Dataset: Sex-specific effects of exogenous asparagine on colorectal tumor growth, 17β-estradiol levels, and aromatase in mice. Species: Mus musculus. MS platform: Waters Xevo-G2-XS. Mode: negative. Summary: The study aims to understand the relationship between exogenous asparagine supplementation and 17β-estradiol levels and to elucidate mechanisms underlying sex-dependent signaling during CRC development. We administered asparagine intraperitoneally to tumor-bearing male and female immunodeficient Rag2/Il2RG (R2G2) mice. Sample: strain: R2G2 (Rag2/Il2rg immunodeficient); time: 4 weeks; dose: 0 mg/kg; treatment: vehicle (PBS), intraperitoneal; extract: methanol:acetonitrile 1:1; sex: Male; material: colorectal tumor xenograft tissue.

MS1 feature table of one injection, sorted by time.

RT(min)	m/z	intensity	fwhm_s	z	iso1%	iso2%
1.86	783.525	1.2e3	5	-	-	-
1.86	807.505	1.2e3	3	-	-	-
1.86	918.572	1.1e3	2	-	-	-
1.86	276.025	1.1e3	3	-	-	-
1.86	885.684	9.3e2	4	-	-	-
1.86	982.618	9.1e2	8	-	-	-
1.86	186.076	3.1e3	18	-	-	-
1.86	743.527	3.0e3	8	-	-	-
1.86	890.586	2.8e3	6	-	-	-
1.86	205.106	1.8e3	21	-	-	-
1.86	819.565	1.5e3	4	-	-	-
1.86	821.576	1.1e3	11	-	-	-
1.86	1000.623	1.1e3	3	-	-	-
1.86	964.602	1.0e3	2	1	86	-
1.87	280.235	1.6e3	3	-	-	-
1.87	905.590	1.0e3	2	-	-	-
1.87	994.599	1.0e3	4	-	-	-
1.87	715.503	9.8e2	5	-	-	-
1.87	877.575	3.3e3	11	-	-	-
1.87	220.026	1.1e3	8	-	-	-
1.87	217.141	1.0e3	7	-	-	-
1.88	121.027	7.4e3	27	-	-	-
1.88	838.592	7.2e3	20	1	54	-
1.88	884.560	4.7e3	10	1	57	-
1.88	871.585	4.3e3	11	-	-	-
1.88	287.074	1.7e3	6	-	-	-
1.88	950.606	1.7e3	3	-	-	-
1.88	934.565	1.6e3	4	-	-	-
1.88	873.687	1.5e3	7	-	-	-
1.88	897.604	1.5e3	5	-	-	-
1.88	280.232	1.5e3	3	-	-	-
1.88	861.544	1.3e3	4	-	-	-
1.88	895.588	2.1e3	14	-	-	-
1.88	856.716	1.2e3	8	-	-	-
1.88	992.630	9.9e2	2	-	-	-
1.88	957.601	9.4e2	5	-	-	-
1.89	874.556	3.4e3	8	-	-	-
1.89	817.552	1.7e3	9	-	-	-
1.89	938.569	1.5e3	2	-	-	-
1.89	900.568	1.4e3	3	-	-	-
1.89	717.522	1.4e3	21	-	-	-
1.89	871.702	1.1e3	5	-	-	-
1.89	1002.615	1.0e3	5	-	-	-
1.89	949.623	9.7e2	2	-	-	-
1.89	892.602	4.2e3	22	-	-	-
1.89	974.621	1.5e3	3	-	-	-
1.89	785.534	1.5e3	6	-	-	-
1.89	492.302	1.3e3	3	-	-	-
1.89	951.618	1.1e3	2	-	-	-
1.89	899.606	9.5e2	2	-	-	-
1.89	984.616	9.4e2	8	-	-	-
1.90	824.575	4.8e3	13	-	-	-
1.90	894.607	3.4e3	3	-	-	-
1.90	826.672	2.4e3	16	-	-	-
1.90	736.520	1.8e3	26	-	-	-
1.90	849.587	1.7e3	8	-	-	-
1.90	722.659	1.3e3	11	-	-	-
1.90	147.043	1.3e3	20	-	-	-
1.90	882.617	3.4e3	17	-	-	-
1.90	930.618	1.9e3	5	1	59	-
1.90	835.572	1.8e3	2	-	-	-
1.90	210.042	1.5e3	14	-	-	-
1.90	276.029	1.3e3	6	-	-	-
1.90	923.576	1.3e3	8	-	-	-
1.90	1022.628	9.3e2	13	-	-	-
1.91	142.085	4.5e3	17	-	-	-
1.91	890.593	3.0e3	10	-	-	-
1.91	916.604	2.1e3	6	-	-	-
1.91	304.233	9.7e2	26	-	-	-
1.91	939.588	9.5e2	3	-	-	-
1.91	1001.605	9.4e2	8	-	-	-
1.91	263.034	2.5e3	10	-	-	-
1.91	889.585	2.0e3	2	-	-	-
1.91	903.596	1.3e3	7	-	-	-
1.92	229.068	2.4e3	3	-	-	-
1.92	808.601	1.4e3	3	-	-	-
1.92	886.697	1.3e3	3	-	-	-
1.92	925.579	1.0e3	4	-	-	-
1.92	153.091	9.1e2	15	-	-	-
1.92	793.557	5.1e3	10	-	-	-
1.92	165.053	4.2e3	16	-	-	-
1.92	216.999	2.4e3	8	-	-	-
1.92	759.514	2.1e3	7	-	-	-
1.92	930.611	1.8e3	2	-	-	-
1.92	917.608	1.3e3	8	-	-	-
1.92	827.671	1.2e3	12	-	-	-
1.92	915.603	1.1e3	3	-	-	-
1.93	229.071	2.6e3	8	-	-	-
1.93	1000.620	1.1e3	11	-	-	-
1.93	957.584	9.1e2	4	-	-	-
1.93	824.548	4.6e3	3	-	-	-
1.93	279.027	2.2e3	11	-	-	-
1.93	801.577	1.8e3	3	-	-	-
1.93	280.232	1.6e3	4	-	-	-
1.93	284.264	1.4e3	7	-	-	-
1.93	955.681	1.2e3	9	-	-	-
1.93	987.605	1.1e3	3	-	-	-
1.93	975.615	1.0e3	6	-	-	-
1.93	996.600	9.3e2	3	-	-	-
1.94	888.592	4.2e3	13	-	-	-
